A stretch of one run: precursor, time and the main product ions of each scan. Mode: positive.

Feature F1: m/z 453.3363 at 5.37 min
strong (>30%): 64.075 95.086 105.070 107.086 109.101 119.086 121.101 123.117 133.101 135.117 145.101 147.117 159.116 175.148 187.148 189.163 201.163
medium (5-30%): 173.133

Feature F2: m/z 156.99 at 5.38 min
strong (>30%): 74.938 115.964
medium (5-30%): 92.948 97.008 106.992 125.002 133.974
weak (<5%): 72.938 78.997 110.071 113.964 114.966 116.972 126.955 156.990

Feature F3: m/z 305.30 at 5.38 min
strong (>30%): 58.066 91.055 212.237
medium (5-30%): 92.058 213.240 305.303
weak (<5%): 59.069 65.098

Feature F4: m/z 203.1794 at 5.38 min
strong (>30%): 95.086 109.101 147.117 203.179
medium (5-30%): 69.070 81.070 84.960 93.070 105.070 107.086 119.086 121.101 123.117 133.101 161.132 175.148
weak (<5%): 148.120 180.985

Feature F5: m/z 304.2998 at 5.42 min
strong (>30%): 58.066 91.055 212.237 304.299
medium (5-30%): 64.017 213.241
weak (<5%): 64.021 92.058 196.127 226.893

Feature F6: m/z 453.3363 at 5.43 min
strong (>30%): 81.070 95.086 107.086 109.101 119.086 121.101 133.101 135.117 145.101 159.117 161.132 173.132 175.148 187.148 189.164 201.164 213.164 215.179

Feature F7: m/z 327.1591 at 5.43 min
strong (>30%): 243.101
medium (5-30%): 213.091 244.105 267.137 269.117 281.153 294.124 309.148
weak (<5%): 121.065 235.111 237.090 239.143 249.127 251.106 263.143 266.130 268.141 291.138

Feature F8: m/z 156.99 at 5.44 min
strong (>30%): 115.964
medium (5-30%): 74.938 92.948 97.008 106.992 125.002 133.974
weak (<5%): 72.938 78.997 110.072 113.964 114.965 116.972 126.955 156.990

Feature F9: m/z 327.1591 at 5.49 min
strong (>30%): 243.101 267.137
medium (5-30%): 213.091 244.105 269.117 281.153 309.148
weak (<5%): 121.065 235.111 237.091 239.143 251.105 252.113 263.143 266.128 268.141 291.138 294.125

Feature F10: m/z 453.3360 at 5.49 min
strong (>30%): 81.070 95.086 105.070 107.086 109.101 119.086 121.101 133.101 135.117 145.101 147.117 159.117 161.132 173.133 175.148 187.148 189.164 201.164

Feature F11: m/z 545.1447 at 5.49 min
strong (>30%): 459.107 471.107 487.102
medium (5-30%): 414.073 427.081 428.087 429.100 441.098 444.083 445.091 455.074 456.083 460.111 470.099 472.078 488.104 502.123 545.144

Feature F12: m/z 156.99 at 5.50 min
strong (>30%): 115.964
medium (5-30%): 74.938 92.948 97.008 106.992 125.002 133.974
weak (<5%): 72.938 78.997 110.071 113.964 116.960 116.973 126.956 156.990

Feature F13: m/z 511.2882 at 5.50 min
strong (>30%): 511.286
weak (<5%): 58.944 62.078 232.032 346.831 349.234

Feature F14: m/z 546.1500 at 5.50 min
strong (>30%): 427.080 445.090 459.107 460.111 471.106 487.102 488.105
medium (5-30%): 414.072 428.085 429.099 430.107 441.099 442.104 444.082 446.095 456.082 470.099 472.106

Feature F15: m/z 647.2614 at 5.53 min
strong (>30%): 335.125
medium (5-30%): 320.101 336.127

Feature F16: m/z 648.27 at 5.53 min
strong (>30%): 335.125
medium (5-30%): 320.101 336.129
weak (<5%): 321.105 337.132

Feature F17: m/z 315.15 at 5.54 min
strong (>30%): 209.081 210.084
medium (5-30%): 195.061 211.086 299.123
weak (<5%): 64.070 131.049 132.053 167.065 187.112 194.057 212.068 213.071 221.081 222.084 298.115 300.126 315.150

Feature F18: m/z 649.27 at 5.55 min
strong (>30%): 335.125 336.129
medium (5-30%): 320.100 321.105 337.133
weak (<5%): 88.095 96.099 251.737

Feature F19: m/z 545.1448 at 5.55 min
strong (>30%): 427.081 445.093 459.107 471.108 487.102
medium (5-30%): 414.072 428.088 429.101 441.099 444.084 453.096 456.082 460.112 470.099 472.080 488.104 502.124 545.144

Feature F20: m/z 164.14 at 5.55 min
strong (>30%): 113.964 164.143
medium (5-30%): 72.938 90.948 131.974
weak (<5%): 81.070 82.014 84.960 89.940 93.070 95.086 99.948 100.024 107.086 115.943 133.954 135.104 140.973

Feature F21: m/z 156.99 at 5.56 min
strong (>30%): 74.938 115.964
medium (5-30%): 92.948 97.008 106.992 125.003 133.975
weak (<5%): 72.938 78.997 110.071 113.964 114.966 116.972 156.991

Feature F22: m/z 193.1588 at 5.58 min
strong (>30%): 95.050 107.086 109.065 119.086 133.101 135.117 175.148 193.158
medium (5-30%): 69.070 71.050 81.070 93.070 95.086 105.070 109.102 123.117 137.096 149.132

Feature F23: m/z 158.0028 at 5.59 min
strong (>30%): 74.938 106.992 115.964 117.960 125.002
medium (5-30%): 55.935 76.933 78.997 92.948 94.944 97.008 128.951 133.974 135.945 135.970 146.961
weak (<5%): 116.961 153.956

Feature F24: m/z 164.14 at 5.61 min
strong (>30%): 113.964 164.143
medium (5-30%): 72.938 90.948 131.974
weak (<5%): 55.935 64.080 71.930 84.960 99.948 100.025 107.085 114.967 115.943 123.955 133.953 135.104 140.972

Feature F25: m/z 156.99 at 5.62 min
strong (>30%): 115.964
medium (5-30%): 74.938 92.948 97.008 106.992 125.002 133.974
weak (<5%): 72.938 78.997 110.071 113.964 116.960 116.973 156.991

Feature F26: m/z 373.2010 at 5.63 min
strong (>30%): 199.112 211.112 225.127 227.107 239.142 253.122 267.174 295.169 296.172 313.180
medium (5-30%): 200.114 213.091 235.111 254.128 268.177 277.158 314.183 355.190

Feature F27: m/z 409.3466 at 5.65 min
strong (>30%): 81.070 95.086 105.070 107.086 109.101 119.086 121.101 133.101 135.117 147.117 149.132 161.132 163.148 175.148 177.163 187.148 189.163 203.179

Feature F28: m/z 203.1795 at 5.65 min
strong (>30%): 95.086 105.070 109.101 119.086 133.101 147.117 203.179
medium (5-30%): 63.895 69.070 81.070 84.960 91.054 93.070 107.086 121.101 123.117 161.132 175.148

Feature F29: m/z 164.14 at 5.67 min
strong (>30%): 113.964 164.143
medium (5-30%): 72.938 90.948 131.974
weak (<5%): 55.935 81.070 93.070 95.086 99.948 100.025 107.086 107.951 118.035 119.085 121.101 133.953 154.990

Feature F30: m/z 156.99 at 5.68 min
strong (>30%): 115.964
medium (5-30%): 74.938 92.948 97.008 106.992 125.003 133.975
weak (<5%): 72.938 78.997 110.072 113.964 114.965 116.961 116.973 156.991

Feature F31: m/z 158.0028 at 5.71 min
strong (>30%): 74.938 106.992 115.964 117.960 125.002
medium (5-30%): 55.935 76.933 78.997 92.948 94.944 97.008 128.951 133.975 135.945 135.970 146.961
weak (<5%): 102.092 153.956

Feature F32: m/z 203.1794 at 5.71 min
strong (>30%): 84.960 95.086 105.070 107.086 109.101 119.086 133.101 147.117 203.179
medium (5-30%): 69.070 81.070 93.070 116.952 121.101 123.117 161.132 175.148 180.984

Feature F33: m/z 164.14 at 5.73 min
strong (>30%): 113.964 164.143
medium (5-30%): 72.938 90.948 131.974
weak (<5%): 71.930 84.960 93.070 99.948 100.025 107.085 107.951 108.959 115.943 120.102 121.101 133.953 135.104

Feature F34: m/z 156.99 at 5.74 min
strong (>30%): 115.964
medium (5-30%): 74.938 92.948 97.008 106.992 125.002 133.974
weak (<5%): 72.938 78.997 110.071 113.964 116.972 156.990

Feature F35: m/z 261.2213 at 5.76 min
strong (>30%): 67.055 79.055 81.070 93.070 95.086 107.086 109.101 121.101 135.117 149.132 161.132 163.148 243.210 261.221
medium (5-30%): 119.086 133.101 145.101 147.116

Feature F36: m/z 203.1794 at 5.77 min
strong (>30%): 84.960 95.086 105.070 109.101 119.086 133.101 147.117 203.179
medium (5-30%): 69.070 81.070 91.055 93.070 107.086 121.101 123.117 161.132 175.148 180.984

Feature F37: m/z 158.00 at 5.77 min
strong (>30%): 74.938 106.992 115.964 117.960 125.002
medium (5-30%): 55.935 76.933 78.997 92.948 94.944 97.008 128.951 133.975 135.945 135.970 146.961
weak (<5%): 116.960 153.956

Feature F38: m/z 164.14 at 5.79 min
strong (>30%): 113.964 164.143
medium (5-30%): 72.938 90.948 131.974
weak (<5%): 55.935 81.070 93.070 95.086 99.948 100.025 107.086 115.943 121.101 133.953 135.104 140.972 154.990

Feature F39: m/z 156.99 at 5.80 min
strong (>30%): 74.938 115.964
medium (5-30%): 92.948 97.008 106.992 125.003 133.975
weak (<5%): 72.938 78.997 110.071 116.961 116.973 156.990

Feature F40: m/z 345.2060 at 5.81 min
strong (>30%): 199.112 211.112 213.091 225.127 227.106 235.112 239.143 253.122 267.174 277.159 295.169
medium (5-30%): 95.086 147.081 161.096 185.096 239.107 253.158 327.197

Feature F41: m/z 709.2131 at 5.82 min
strong (>30%): 121.065 135.044 165.054 391.082 493.130 511.138 529.149 589.172
medium (5-30%): 137.059 189.055 255.065 347.091 365.102 465.135 469.125 483.144 494.137 512.140

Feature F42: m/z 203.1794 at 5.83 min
strong (>30%): 95.086 105.070 109.101 119.086 133.101 147.117 161.132 203.179
medium (5-30%): 69.070 81.070 84.960 91.055 93.070 107.086 121.101 123.117 135.117 175.148

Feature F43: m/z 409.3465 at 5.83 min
strong (>30%): 95.086 107.086 109.101 121.101 149.132 163.148 175.148 177.163 203.179 205.158
medium (5-30%): 81.070 119.085 133.101 135.117 147.117 161.132 187.148 189.164

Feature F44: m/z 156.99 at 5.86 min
strong (>30%): 74.938 115.964
medium (5-30%): 92.948 106.992 125.003 133.975
weak (<5%): 78.997 97.008 110.071 113.964 116.972 156.990

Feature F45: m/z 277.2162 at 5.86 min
strong (>30%): 67.055 71.086 79.055 81.070 93.070 95.086 107.086 121.101 135.117 277.216
medium (5-30%): 69.070 91.055 99.081 105.070 109.101 119.086 133.101 149.132

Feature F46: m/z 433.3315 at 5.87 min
strong (>30%): 95.086 109.101 121.101 133.101 135.117 147.117 191.179
medium (5-30%): 63.996 81.070 107.086 119.086 123.117 125.096 149.132 163.148 167.107 189.163 397.310

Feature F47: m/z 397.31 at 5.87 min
strong (>30%): 81.070 95.086 107.086 109.101 119.086 121.101 125.096 133.101 135.117 147.117 161.132 189.164 203.179
medium (5-30%): 149.132 159.117 191.179 215.180 397.309

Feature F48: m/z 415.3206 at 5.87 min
strong (>30%): 95.086 107.086 109.101 119.086 121.101 123.117 125.096 133.101 135.117 137.132 139.111 147.117 149.132 161.132 175.148 189.163 191.179 397.310

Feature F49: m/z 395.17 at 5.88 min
strong (>30%): 98.097 311.117
medium (5-30%): 63.903 182.154 312.121
weak (<5%): 57.070 81.070 85.065 95.085 96.081 99.100 107.085 114.092 293.107 294.090 395.173

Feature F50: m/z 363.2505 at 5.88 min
strong (>30%): 363.250
medium (5-30%): 64.893 64.897
weak (<5%): 53.955 186.153 198.819 204.071 205.925 210.020 219.209 278.925

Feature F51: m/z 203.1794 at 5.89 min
strong (>30%): 95.086 105.070 109.101 119.086 133.101 147.117 203.179
medium (5-30%): 69.070 81.070 84.960 91.054 93.070 107.086 121.101 123.117 161.096 161.132 175.148

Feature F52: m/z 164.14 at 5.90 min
strong (>30%): 113.964 164.143
medium (5-30%): 72.938 90.948 131.974
weak (<5%): 81.070 82.014 99.948 100.025 105.034 107.086 108.958 115.943 118.035 133.954 135.104 140.972 154.990

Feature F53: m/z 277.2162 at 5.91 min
strong (>30%): 79.055 81.070 93.070 107.086 121.101 135.117
medium (5-30%): 55.055 67.055 69.070 83.086 95.086 105.070 119.086 147.117 149.132 161.132 235.169 277.215

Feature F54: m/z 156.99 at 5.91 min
strong (>30%): 115.964
medium (5-30%): 74.938 92.948 106.992 125.002 133.974
weak (<5%): 78.997 97.008 110.071 116.972 156.990

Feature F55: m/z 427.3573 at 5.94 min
strong (>30%): 81.070 95.086 107.086 109.101 119.086 121.101 133.101 135.117 147.117 161.132 163.148 175.148 177.164 189.164 203.179 205.158
medium (5-30%): 149.133 187.148

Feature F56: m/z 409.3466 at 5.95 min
strong (>30%): 95.086 107.086 109.101 121.101 149.132 175.148 177.163 205.158
medium (5-30%): 81.070 93.070 119.085 133.101 135.117 147.117 163.148 187.148 189.164 203.179

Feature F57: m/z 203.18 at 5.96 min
strong (>30%): 81.070 95.086 105.070 109.101 119.086 133.101 147.117 203.179
medium (5-30%): 69.071 84.960 93.070 107.086 116.952 121.101 123.117 161.132 175.148 180.984

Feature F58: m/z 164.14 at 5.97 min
strong (>30%): 113.964 164.143
medium (5-30%): 72.938 90.948 131.974
weak (<5%): 55.935 81.070 93.070 95.086 99.948 100.025 107.086 108.958 115.943 121.101 133.953 135.104 140.972

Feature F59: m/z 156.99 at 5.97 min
strong (>30%): 115.964
medium (5-30%): 74.938 92.948 106.992 125.003 133.975
weak (<5%): 78.997 97.008 110.072 116.972 156.990

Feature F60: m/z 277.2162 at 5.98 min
strong (>30%): 55.055 67.055 69.070 79.055 81.034 81.070 93.070 95.049 95.086 105.070 107.086 109.101 119.086 121.101 133.101 135.117 151.112 277.216

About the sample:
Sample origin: Euphorbiaceae
Instrument: Q-Exactive Plus
Preparation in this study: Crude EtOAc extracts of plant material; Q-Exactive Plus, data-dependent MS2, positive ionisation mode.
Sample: setting: New Caledonia; material: plant crude extract; extract: ethyl acetate; method: Q-Exactive Plus, ddMS2, positive mode
Dataset: New Caledonian Euphorbiaceae part1
Accession: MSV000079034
